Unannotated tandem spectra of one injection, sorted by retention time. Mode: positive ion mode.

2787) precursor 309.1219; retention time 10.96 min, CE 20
```
273.107|999
130.051|821
97.029|628
291.119|552
225.086|504
208.060|420
84.045|266
256.080|195
81.034|194
238.071|187
274.112|170
237.087|134
147.079|126
292.122|94
142.050|88
114.055|87
209.065|81
131.053|78
```

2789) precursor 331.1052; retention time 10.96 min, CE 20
```
331.110|999
```

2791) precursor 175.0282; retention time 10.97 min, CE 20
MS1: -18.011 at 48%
```
118.087|999
```

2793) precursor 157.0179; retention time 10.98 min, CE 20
```
98.975|999
```

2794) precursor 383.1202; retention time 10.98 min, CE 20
```
203.053|999
```

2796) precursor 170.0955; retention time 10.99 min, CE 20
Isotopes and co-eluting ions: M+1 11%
```
124.088|999
83.060|163
109.076|139
96.068|123
```

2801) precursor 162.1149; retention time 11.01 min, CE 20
```
162.114|999
```

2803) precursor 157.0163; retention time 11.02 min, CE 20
```
98.976|999
116.986|417
```

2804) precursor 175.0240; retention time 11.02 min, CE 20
```
118.086|999
```

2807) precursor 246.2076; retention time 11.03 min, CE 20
```
246.206|999
88.076|327
```

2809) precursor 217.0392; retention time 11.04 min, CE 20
```
98.976|999
116.986|280
```

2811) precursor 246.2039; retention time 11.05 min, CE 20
```
246.205|999
88.076|225
```

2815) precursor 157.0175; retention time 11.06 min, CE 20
```
98.975|999
116.986|268
```

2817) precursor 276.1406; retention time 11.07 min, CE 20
```
98.975|999
116.986|343
157.018|196
175.028|171
```

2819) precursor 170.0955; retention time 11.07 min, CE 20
```
124.087|999
96.068|279
83.060|241
109.077|193
170.093|150
```

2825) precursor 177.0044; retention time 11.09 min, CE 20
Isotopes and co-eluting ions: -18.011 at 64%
```
118.087|999
```

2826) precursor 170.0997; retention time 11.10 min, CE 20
```
124.088|999
83.060|288
109.076|259
96.068|215
```

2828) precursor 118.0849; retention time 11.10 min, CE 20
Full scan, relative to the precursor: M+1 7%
```
118.087|999
```

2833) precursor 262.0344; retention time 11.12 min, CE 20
```
98.976|999
101.007|334
119.019|330
159.051|309
116.986|308
```

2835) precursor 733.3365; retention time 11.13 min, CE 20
```
733.335|999
```

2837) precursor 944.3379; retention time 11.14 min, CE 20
```
944.353|999
```

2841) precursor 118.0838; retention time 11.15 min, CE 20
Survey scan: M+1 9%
```
118.087|999
72.080|510
```

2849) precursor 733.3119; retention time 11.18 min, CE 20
```
733.337|999
```

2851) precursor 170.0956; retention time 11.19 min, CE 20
```
124.088|999
109.076|187
83.061|179
96.068|165
170.095|149
125.089|119
```

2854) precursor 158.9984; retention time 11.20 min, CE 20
```
98.976|999
116.986|301
```

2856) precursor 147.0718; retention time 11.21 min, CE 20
```
84.044|999
130.050|387
```

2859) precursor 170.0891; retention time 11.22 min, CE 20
```
124.088|999
83.060|253
109.076|201
96.068|159
170.092|121
97.078|115
```

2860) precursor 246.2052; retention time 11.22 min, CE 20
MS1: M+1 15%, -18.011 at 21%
```
246.207|999
```

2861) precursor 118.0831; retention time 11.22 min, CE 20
```
118.087|999
72.081|256
```

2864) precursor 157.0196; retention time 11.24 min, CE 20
```
98.975|999
```

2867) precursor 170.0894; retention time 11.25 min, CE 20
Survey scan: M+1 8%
```
124.088|999
109.076|178
96.068|168
83.060|156
170.092|147
97.076|114
```

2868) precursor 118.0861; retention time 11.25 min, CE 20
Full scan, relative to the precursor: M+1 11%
```
118.087|999
```

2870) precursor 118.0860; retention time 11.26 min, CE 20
```
118.087|999
```

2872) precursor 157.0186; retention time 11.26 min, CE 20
```
98.975|999
116.985|303
```

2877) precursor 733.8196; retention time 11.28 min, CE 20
```
733.834|999
733.330|695
```

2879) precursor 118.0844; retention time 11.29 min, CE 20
```
118.087|999
72.081|481
```

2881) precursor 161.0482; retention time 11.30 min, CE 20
```
98.975|999
```

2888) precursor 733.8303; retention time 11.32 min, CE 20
```
733.337|999
733.839|921
```

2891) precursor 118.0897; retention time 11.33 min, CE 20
```
118.086|999
```

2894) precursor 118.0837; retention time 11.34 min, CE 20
```
118.087|999
72.082|255
```

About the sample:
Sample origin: Homo sapiens
Acquired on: Bruker Impact II QqTOF
Preparation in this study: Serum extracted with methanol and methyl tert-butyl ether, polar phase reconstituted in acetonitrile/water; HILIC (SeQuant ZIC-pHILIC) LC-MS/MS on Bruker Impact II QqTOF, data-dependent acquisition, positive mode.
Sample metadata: method: HILIC; SeQuant ZIC-pHILIC Column; Bruker Impact II QqTOF; material: serum; clinical group: compensated NAFLD-related cirrhosis; chromatography: HILIC; SeQuant ZIC-pHILIC Column
Project: Cirrhosis-related metabolomics study
